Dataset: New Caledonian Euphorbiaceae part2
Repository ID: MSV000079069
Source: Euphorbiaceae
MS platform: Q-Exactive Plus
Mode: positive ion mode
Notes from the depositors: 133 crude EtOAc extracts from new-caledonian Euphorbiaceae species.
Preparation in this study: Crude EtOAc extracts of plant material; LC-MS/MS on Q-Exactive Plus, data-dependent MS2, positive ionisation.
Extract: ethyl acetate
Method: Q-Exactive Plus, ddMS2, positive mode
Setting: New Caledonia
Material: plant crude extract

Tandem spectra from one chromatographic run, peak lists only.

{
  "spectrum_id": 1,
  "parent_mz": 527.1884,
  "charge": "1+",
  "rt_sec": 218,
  "masses": [167.0701, 181.0864, 193.0850, 527.1886, 217.0867, 107.0492, 121.0646, 231.1022, 121.0283, 421.1269],
  "heights": [1.00, 0.36, 0.35, 0.23, 0.12, 0.11, 0.09, 0.08, 0.07, 0.07]
}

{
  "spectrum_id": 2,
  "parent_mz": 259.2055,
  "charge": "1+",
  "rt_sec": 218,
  "masses": [259.2050, 95.0859, 83.0496, 119.0856, 241.1947, 107.0857, 109.1014, 121.1012, 105.0702, 81.0703],
  "heights": [1.00, 0.57, 0.45, 0.41, 0.40, 0.38, 0.36, 0.34, 0.32, 0.32]
}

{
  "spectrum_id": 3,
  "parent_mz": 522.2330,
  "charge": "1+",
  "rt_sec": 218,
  "masses": [291.1220, 249.1122, 231.1011, 121.0287, 114.0913],
  "heights": [1.00, 0.28, 0.22, 0.05, 0.04]
}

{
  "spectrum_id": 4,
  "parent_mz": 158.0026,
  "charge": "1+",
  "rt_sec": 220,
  "masses": [106.9920, 125.0023, 97.0077, 128.9505, 55.9350, 78.9973, 135.9450, 115.9639, 117.9594, 146.9609],
  "heights": [1.00, 0.96, 0.30, 0.24, 0.20, 0.19, 0.13, 0.12, 0.06, 0.06]
}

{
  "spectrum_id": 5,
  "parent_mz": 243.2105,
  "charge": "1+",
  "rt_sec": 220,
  "masses": [243.2103, 161.1322, 147.1166, 95.0858, 187.1479, 133.1010, 173.1322, 105.0701, 81.0703, 135.1167],
  "heights": [1.00, 0.65, 0.55, 0.52, 0.39, 0.38, 0.37, 0.28, 0.28, 0.24]
}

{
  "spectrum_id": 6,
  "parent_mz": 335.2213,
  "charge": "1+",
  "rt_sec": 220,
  "masses": [95.0858, 229.1956, 107.0858, 121.1011, 81.0702, 135.1164, 149.1319, 119.0859, 257.1902, 133.1010],
  "heights": [1.00, 0.56, 0.50, 0.49, 0.44, 0.39, 0.37, 0.34, 0.32, 0.32]
}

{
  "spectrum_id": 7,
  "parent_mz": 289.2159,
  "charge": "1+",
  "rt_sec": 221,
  "masses": [229.1947, 95.0859, 107.0857, 121.1013, 81.0703, 133.1011, 135.1169, 147.1164, 149.0597, 159.1169],
  "heights": [1.00, 0.96, 0.76, 0.67, 0.55, 0.50, 0.45, 0.42, 0.42, 0.38]
}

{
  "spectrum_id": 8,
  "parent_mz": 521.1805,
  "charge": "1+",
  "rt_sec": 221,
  "masses": [121.0285, 383.1491, 368.1250, 353.1013, 291.1001, 337.1064, 263.1056, 167.0696, 308.1033, 231.1013],
  "heights": [1.00, 0.27, 0.22, 0.19, 0.14, 0.13, 0.12, 0.12, 0.11, 0.11]
}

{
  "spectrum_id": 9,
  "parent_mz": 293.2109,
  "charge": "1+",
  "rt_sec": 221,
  "masses": [293.2102, 107.0857, 131.0490, 81.0702, 95.0856, 121.1011, 215.1426, 135.1167, 93.0703, 163.1116],
  "heights": [1.00, 0.58, 0.50, 0.49, 0.47, 0.44, 0.31, 0.30, 0.29, 0.29]
}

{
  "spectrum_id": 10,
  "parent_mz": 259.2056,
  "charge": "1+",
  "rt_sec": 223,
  "masses": [259.2055, 241.1945, 185.1321, 95.0859, 171.1164, 121.1012, 107.0859, 81.0704, 145.1009, 109.1013],
  "heights": [1.00, 0.37, 0.31, 0.31, 0.25, 0.25, 0.23, 0.22, 0.21, 0.19]
}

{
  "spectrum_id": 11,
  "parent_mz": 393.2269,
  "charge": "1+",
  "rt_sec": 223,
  "masses": [149.0233, 135.0805, 315.1953, 161.0961, 163.1114, 107.0858, 204.1503, 121.1015, 95.0858, 150.0264],
  "heights": [1.00, 0.80, 0.73, 0.72, 0.66, 0.61, 0.57, 0.55, 0.54, 0.53]
}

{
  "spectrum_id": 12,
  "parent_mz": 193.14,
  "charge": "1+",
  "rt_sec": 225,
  "masses": [119.0491, 120.0524, 193.1412, 100.0759],
  "heights": [1.00, 0.15, 0.11, 0.08]
}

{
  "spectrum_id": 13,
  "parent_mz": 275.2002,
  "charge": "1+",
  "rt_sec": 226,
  "masses": [125.0596, 81.0702, 95.0858, 121.1012, 107.0857, 63.9368, 275.1997, 257.1891, 93.0700, 133.1010],
  "heights": [1.00, 0.56, 0.44, 0.39, 0.36, 0.35, 0.32, 0.30, 0.28, 0.26]
}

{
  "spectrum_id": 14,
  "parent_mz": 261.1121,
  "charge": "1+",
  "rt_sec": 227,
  "masses": [201.0907, 261.1110, 219.1013, 189.0908, 233.1168, 186.0672, 169.0648, 175.0749, 159.0802, 174.0672],
  "heights": [1.00, 0.68, 0.61, 0.45, 0.31, 0.13, 0.11, 0.11, 0.10, 0.10]
}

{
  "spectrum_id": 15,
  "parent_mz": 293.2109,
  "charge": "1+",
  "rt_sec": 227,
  "masses": [121.1012, 135.0804, 293.2105, 257.1895, 275.1999, 175.1480, 109.1013, 135.1167, 119.0856, 95.0858],
  "heights": [1.00, 0.97, 0.87, 0.60, 0.40, 0.39, 0.35, 0.34, 0.34, 0.34]
}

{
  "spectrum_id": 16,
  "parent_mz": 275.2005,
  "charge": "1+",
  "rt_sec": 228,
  "masses": [121.1013, 275.2003, 135.0804, 119.0856, 107.0858, 257.1895, 105.0701, 81.0704, 95.0859, 133.1012],
  "heights": [1.00, 0.92, 0.89, 0.81, 0.68, 0.62, 0.62, 0.54, 0.52, 0.46]
}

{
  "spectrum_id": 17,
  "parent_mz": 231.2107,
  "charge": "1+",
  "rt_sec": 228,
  "masses": [135.1168, 149.1324, 231.2104, 121.1012, 95.0859, 109.1014, 175.1480, 81.0704, 107.0858, 123.1169],
  "heights": [1.00, 0.77, 0.66, 0.62, 0.59, 0.52, 0.49, 0.46, 0.45, 0.37]
}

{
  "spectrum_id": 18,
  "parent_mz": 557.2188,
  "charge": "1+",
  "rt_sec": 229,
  "masses": [281.0985, 195.0622, 367.1348, 299.1091, 213.0727, 385.1454, 453.1714, 471.1840, 282.1018, 557.2163],
  "heights": [1.00, 0.72, 0.39, 0.39, 0.31, 0.16, 0.09, 0.07, 0.06, 0.04]
}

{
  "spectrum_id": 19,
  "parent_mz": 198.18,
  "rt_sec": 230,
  "masses": [165.0541, 166.0574],
  "heights": [1.00, 0.32]
}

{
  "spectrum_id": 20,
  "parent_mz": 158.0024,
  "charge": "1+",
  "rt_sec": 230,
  "masses": [125.0024, 106.9920, 97.0078, 128.9506, 55.9350, 78.9974, 115.9641, 135.9451, 117.9594, 74.9379],
  "heights": [1.00, 0.95, 0.30, 0.23, 0.20, 0.19, 0.15, 0.10, 0.08, 0.06]
}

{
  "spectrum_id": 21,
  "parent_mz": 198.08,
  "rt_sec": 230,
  "masses": [165.0543, 166.0576],
  "heights": [1.00, 0.20]
}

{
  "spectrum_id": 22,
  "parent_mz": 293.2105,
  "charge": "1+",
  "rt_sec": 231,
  "masses": [121.1011, 293.2103, 81.0702, 135.0803, 95.0858, 107.0858, 257.1903, 95.0496, 109.1010, 119.0853],
  "heights": [1.00, 0.89, 0.85, 0.69, 0.62, 0.58, 0.54, 0.54, 0.48, 0.46]
}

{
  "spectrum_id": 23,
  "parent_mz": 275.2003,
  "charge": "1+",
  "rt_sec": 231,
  "masses": [229.1949, 173.1325, 147.1167, 133.1013, 97.1015, 81.0704, 193.1223, 159.1168, 95.0859, 275.2005],
  "heights": [1.00, 0.83, 0.44, 0.40, 0.35, 0.29, 0.22, 0.21, 0.18, 0.18]
}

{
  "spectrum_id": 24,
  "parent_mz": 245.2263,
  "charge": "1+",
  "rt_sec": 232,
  "masses": [149.1325, 163.1481, 245.2263, 95.0859, 189.1637, 135.1169, 81.0704, 97.1016, 175.1481, 107.0858],
  "heights": [1.00, 0.89, 0.64, 0.48, 0.41, 0.41, 0.40, 0.39, 0.38, 0.37]
}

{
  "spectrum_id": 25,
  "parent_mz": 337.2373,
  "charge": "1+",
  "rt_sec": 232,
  "masses": [135.0805, 107.0858, 121.1013, 147.1169, 135.1168, 95.0859, 337.2368, 81.0704, 109.1015, 161.1323],
  "heights": [1.00, 0.40, 0.35, 0.33, 0.32, 0.31, 0.31, 0.25, 0.23, 0.22]
}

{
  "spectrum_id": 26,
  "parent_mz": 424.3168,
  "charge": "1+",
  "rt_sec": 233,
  "masses": [424.3168, 230.1862, 162.1236, 364.2954, 93.0702, 107.0858, 72.0562, 120.1019, 135.1165, 212.1756],
  "heights": [1.00, 0.91, 0.83, 0.70, 0.51, 0.48, 0.38, 0.32, 0.27, 0.25]
}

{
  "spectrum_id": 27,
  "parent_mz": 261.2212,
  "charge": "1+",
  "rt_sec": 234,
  "masses": [243.2105, 95.0859, 111.0806, 261.2208, 123.0805, 189.1636, 187.1481, 109.1014, 173.1323, 81.0703],
  "heights": [1.00, 0.68, 0.63, 0.62, 0.51, 0.49, 0.47, 0.46, 0.44, 0.41]
}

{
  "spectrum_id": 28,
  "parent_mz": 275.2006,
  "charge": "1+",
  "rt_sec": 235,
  "masses": [229.1951, 133.1012, 147.1168, 275.2006, 119.0858, 173.1324, 81.0704, 105.0702, 95.0860, 145.1011],
  "heights": [1.00, 0.71, 0.65, 0.62, 0.59, 0.54, 0.54, 0.50, 0.42, 0.37]
}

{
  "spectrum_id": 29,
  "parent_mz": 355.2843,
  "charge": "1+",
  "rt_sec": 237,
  "masses": [81.0704, 95.0860, 57.0706, 67.0548, 121.1014, 109.1015, 93.0702, 107.0859, 183.1739, 71.0862],
  "heights": [1.00, 0.93, 0.90, 0.57, 0.54, 0.47, 0.42, 0.41, 0.35, 0.34]
}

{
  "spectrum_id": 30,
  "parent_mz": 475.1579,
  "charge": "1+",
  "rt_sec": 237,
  "masses": [475.1580, 109.1017, 95.0860, 107.0862, 114.0913, 71.0497, 81.0703, 135.1173, 93.0704, 199.1117],
  "heights": [1.00, 0.04, 0.04, 0.03, 0.03, 0.02, 0.02, 0.02, 0.02, 0.02]
}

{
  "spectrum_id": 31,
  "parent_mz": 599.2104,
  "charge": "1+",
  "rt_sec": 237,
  "masses": [422.1337, 482.1557, 391.1155, 407.1101, 599.2053, 423.1382, 453.1501, 404.1227, 392.1212, 481.1466],
  "heights": [1.00, 0.44, 0.41, 0.40, 0.38, 0.20, 0.18, 0.16, 0.15, 0.14]
}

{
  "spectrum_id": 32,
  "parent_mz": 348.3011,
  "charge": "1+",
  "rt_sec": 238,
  "masses": [60.0564, 128.1184, 348.3010, 196.1809, 69.0705, 280.2383, 81.0704, 93.0703, 262.2277, 135.1169],
  "heights": [1.00, 0.89, 0.71, 0.63, 0.27, 0.26, 0.19, 0.19, 0.17, 0.14]
}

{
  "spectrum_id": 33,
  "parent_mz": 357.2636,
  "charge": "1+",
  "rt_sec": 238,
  "masses": [95.0860, 81.0704, 67.0549, 109.1015, 121.1015, 69.0705, 93.0703, 135.1169, 107.0859, 83.0861],
  "heights": [1.00, 0.97, 0.64, 0.48, 0.27, 0.22, 0.21, 0.19, 0.19, 0.19]
}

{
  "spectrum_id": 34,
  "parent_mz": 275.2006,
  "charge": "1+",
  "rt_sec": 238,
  "masses": [133.1013, 275.2003, 147.1167, 119.0858, 105.0702, 229.1949, 81.0704, 95.0859, 91.0548, 173.1326],
  "heights": [1.00, 0.80, 0.73, 0.73, 0.67, 0.53, 0.49, 0.49, 0.45, 0.44]
}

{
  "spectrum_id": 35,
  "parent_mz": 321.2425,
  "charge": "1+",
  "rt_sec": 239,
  "masses": [285.2215, 109.1016, 173.1328, 95.0860, 159.1168, 135.1170, 267.2106, 81.0705, 131.0857, 119.0856],
  "heights": [1.00, 0.84, 0.76, 0.71, 0.63, 0.57, 0.54, 0.54, 0.53, 0.52]
}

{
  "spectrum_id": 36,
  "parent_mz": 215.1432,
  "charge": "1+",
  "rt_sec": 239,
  "masses": [215.1431, 145.1013, 187.1483, 141.0005, 159.1169, 200.1198, 95.0497, 173.0960, 131.0859, 146.1043],
  "heights": [1.00, 0.14, 0.07, 0.03, 0.02, 0.02, 0.01, 0.01, 0.01, 0.01]
}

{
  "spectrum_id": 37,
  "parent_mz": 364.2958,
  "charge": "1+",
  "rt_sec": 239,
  "masses": [364.2954, 81.0704, 72.0562, 228.1706, 60.0563, 69.0705, 212.1757, 107.0858, 93.0702, 109.1015],
  "heights": [1.00, 0.59, 0.50, 0.43, 0.37, 0.37, 0.33, 0.27, 0.25, 0.22]
}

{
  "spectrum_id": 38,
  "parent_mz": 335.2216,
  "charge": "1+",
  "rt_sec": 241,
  "masses": [259.1691, 187.1480, 233.1533, 271.2054, 81.0703, 121.1013, 95.0858, 289.2154, 213.1635, 215.1432],
  "heights": [1.00, 0.76, 0.57, 0.51, 0.33, 0.33, 0.31, 0.30, 0.29, 0.28]
}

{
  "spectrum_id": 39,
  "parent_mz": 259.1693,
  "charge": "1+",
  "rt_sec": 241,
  "masses": [259.1691, 183.1167, 223.1479, 159.0804, 81.0704, 161.0960, 95.0859, 145.1011, 241.1947, 107.0858],
  "heights": [1.00, 0.24, 0.22, 0.14, 0.11, 0.10, 0.09, 0.08, 0.08, 0.07]
}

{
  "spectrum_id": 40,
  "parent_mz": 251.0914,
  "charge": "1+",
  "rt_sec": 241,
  "masses": [251.0911, 236.0677, 221.0441, 208.0733, 95.0858, 237.0713, 193.0498, 107.0855, 81.0702, 218.0571],
  "heights": [1.00, 1.00, 0.34, 0.14, 0.08, 0.08, 0.06, 0.05, 0.05, 0.05]
}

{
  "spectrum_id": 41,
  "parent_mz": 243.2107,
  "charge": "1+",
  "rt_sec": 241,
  "masses": [243.2106, 161.1324, 147.1167, 95.0859, 133.1012, 187.1480, 81.0703, 105.0701, 173.1324, 119.0857],
  "heights": [1.00, 0.61, 0.54, 0.53, 0.41, 0.40, 0.34, 0.33, 0.32, 0.27]
}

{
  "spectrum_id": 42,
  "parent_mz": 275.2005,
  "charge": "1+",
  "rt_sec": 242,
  "masses": [133.1012, 135.0804, 147.1168, 275.2002, 119.0857, 105.0701, 95.0859, 81.0704, 121.1012, 229.1954],
  "heights": [1.00, 0.88, 0.83, 0.79, 0.78, 0.69, 0.63, 0.60, 0.59, 0.58]
}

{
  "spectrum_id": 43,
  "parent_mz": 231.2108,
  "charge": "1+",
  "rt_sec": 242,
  "masses": [135.1169, 149.1324, 121.1014, 231.2106, 109.1014, 97.1016, 95.0859, 81.0704, 175.1481, 107.0859],
  "heights": [1.00, 0.79, 0.71, 0.63, 0.59, 0.46, 0.44, 0.43, 0.42, 0.40]
}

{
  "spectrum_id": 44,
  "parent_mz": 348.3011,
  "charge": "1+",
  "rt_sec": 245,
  "masses": [128.1184, 60.0564, 196.1810, 348.3011, 93.0703, 107.0859, 69.0705, 280.2380, 81.0704, 109.1014],
  "heights": [1.00, 0.90, 0.85, 0.33, 0.30, 0.28, 0.24, 0.14, 0.06, 0.05]
}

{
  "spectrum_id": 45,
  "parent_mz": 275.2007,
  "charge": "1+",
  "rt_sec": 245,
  "masses": [275.2004, 149.0961, 257.1898, 63.9641, 121.1013, 217.1588, 95.0860, 93.0703, 133.1013, 119.0858],
  "heights": [1.00, 0.28, 0.28, 0.07, 0.07, 0.06, 0.06, 0.05, 0.05, 0.04]
}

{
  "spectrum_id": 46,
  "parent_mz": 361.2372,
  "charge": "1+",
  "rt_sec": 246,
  "masses": [361.2347, 283.2051, 199.1486, 189.1273, 145.1012, 81.0704, 107.0858, 343.2231, 131.0859, 95.0857],
  "heights": [1.00, 0.50, 0.41, 0.33, 0.33, 0.32, 0.32, 0.32, 0.31, 0.29]
}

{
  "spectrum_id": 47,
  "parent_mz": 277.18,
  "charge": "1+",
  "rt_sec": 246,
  "masses": [97.0652, 125.0599, 151.1116, 109.1014, 164.1194, 107.0857, 95.0860, 121.1011, 165.1276, 81.0704],
  "heights": [1.00, 0.67, 0.54, 0.37, 0.29, 0.20, 0.20, 0.18, 0.16, 0.15]
}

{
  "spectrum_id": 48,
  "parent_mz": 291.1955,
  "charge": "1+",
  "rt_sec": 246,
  "masses": [291.1950, 95.0859, 161.1325, 81.0704, 121.1014, 119.0857, 207.1377, 105.0703, 93.0704, 107.0855],
  "heights": [1.00, 0.66, 0.64, 0.55, 0.54, 0.49, 0.46, 0.46, 0.38, 0.34]
}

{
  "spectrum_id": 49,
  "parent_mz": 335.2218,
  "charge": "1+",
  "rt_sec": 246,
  "masses": [135.0804, 175.1115, 257.1896, 121.1014, 95.0859, 107.0857, 149.0966, 145.1015, 109.1013, 93.0702],
  "heights": [1.00, 0.53, 0.46, 0.41, 0.38, 0.32, 0.28, 0.28, 0.26, 0.26]
}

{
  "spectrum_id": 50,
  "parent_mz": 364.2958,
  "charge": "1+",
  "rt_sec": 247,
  "masses": [208.1808, 98.0968, 140.1183, 364.2959, 332.2693, 84.0813, 69.0704, 196.1807, 194.1651, 264.2432],
  "heights": [1.00, 0.49, 0.47, 0.28, 0.28, 0.27, 0.20, 0.19, 0.19, 0.16]
}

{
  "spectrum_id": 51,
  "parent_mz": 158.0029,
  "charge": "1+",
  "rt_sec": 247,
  "masses": [106.9922, 125.0026, 97.0080, 128.9508, 78.9975, 55.9351, 115.9643, 135.9453, 117.9597, 74.9381],
  "heights": [1.00, 0.94, 0.29, 0.21, 0.19, 0.17, 0.17, 0.10, 0.08, 0.07]
}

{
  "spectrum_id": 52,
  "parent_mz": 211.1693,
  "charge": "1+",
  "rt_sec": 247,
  "masses": [175.1481, 135.1168, 71.0497, 133.1012, 141.1273, 123.1169, 193.1588, 97.1016, 193.0859, 119.0855],
  "heights": [1.00, 0.90, 0.89, 0.82, 0.59, 0.42, 0.19, 0.17, 0.16, 0.12]
}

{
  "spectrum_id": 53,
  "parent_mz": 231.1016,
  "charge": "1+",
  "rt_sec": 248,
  "masses": [173.0596, 171.0804, 189.0909, 161.0960, 174.0630, 213.0909],
  "heights": [1.00, 0.20, 0.11, 0.08, 0.08, 0.05]
}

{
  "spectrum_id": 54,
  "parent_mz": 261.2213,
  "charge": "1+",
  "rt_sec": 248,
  "masses": [243.2107, 261.2212, 95.0860, 123.0806, 111.0807, 109.1015, 81.0704, 189.1639, 173.1325, 187.1481],
  "heights": [1.00, 0.67, 0.50, 0.50, 0.41, 0.41, 0.37, 0.35, 0.31, 0.31]
}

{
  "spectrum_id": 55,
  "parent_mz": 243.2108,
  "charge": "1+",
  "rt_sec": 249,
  "masses": [243.2107, 173.1325, 187.1481, 95.0859, 159.1169, 119.0857, 145.1012, 147.1168, 121.1014, 135.1169],
  "heights": [1.00, 0.51, 0.42, 0.26, 0.25, 0.23, 0.23, 0.20, 0.19, 0.19]
}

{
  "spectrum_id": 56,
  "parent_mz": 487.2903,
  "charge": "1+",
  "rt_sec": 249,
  "masses": [117.0549, 81.0704, 163.1117, 95.0859, 133.1012, 149.0962, 121.1013, 145.1011, 275.2010, 147.1170],
  "heights": [1.00, 0.78, 0.57, 0.56, 0.56, 0.47, 0.43, 0.41, 0.41, 0.39]
}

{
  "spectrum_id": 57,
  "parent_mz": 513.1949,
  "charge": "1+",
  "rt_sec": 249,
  "masses": [281.0994, 195.0628, 255.0835, 367.1362, 341.1209, 169.0471, 282.1032, 427.1562, 453.1745, 276.0964],
  "heights": [1.00, 0.75, 0.31, 0.31, 0.18, 0.11, 0.07, 0.07, 0.06, 0.05]
}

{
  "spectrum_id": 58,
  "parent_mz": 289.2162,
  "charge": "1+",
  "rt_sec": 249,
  "masses": [133.1013, 243.2107, 147.1169, 95.0859, 135.1169, 149.1325, 109.1015, 161.1325, 121.1015, 107.0859],
  "heights": [1.00, 0.63, 0.60, 0.60, 0.47, 0.39, 0.38, 0.36, 0.27, 0.27]
}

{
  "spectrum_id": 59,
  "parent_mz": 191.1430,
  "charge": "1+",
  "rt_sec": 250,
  "masses": [191.1429, 107.0858, 173.1324, 135.0805, 69.0341, 83.0497, 121.1013, 131.0855, 133.1012, 147.1167],
  "heights": [1.00, 0.21, 0.19, 0.18, 0.17, 0.16, 0.14, 0.10, 0.10, 0.09]
}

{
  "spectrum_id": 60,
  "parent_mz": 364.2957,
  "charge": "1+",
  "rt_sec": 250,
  "masses": [84.0812, 332.2695, 166.1339, 234.1963, 262.2276, 98.0968, 180.1494, 98.0717, 152.1182, 208.1806],
  "heights": [1.00, 0.65, 0.58, 0.48, 0.44, 0.44, 0.40, 0.26, 0.25, 0.23]
}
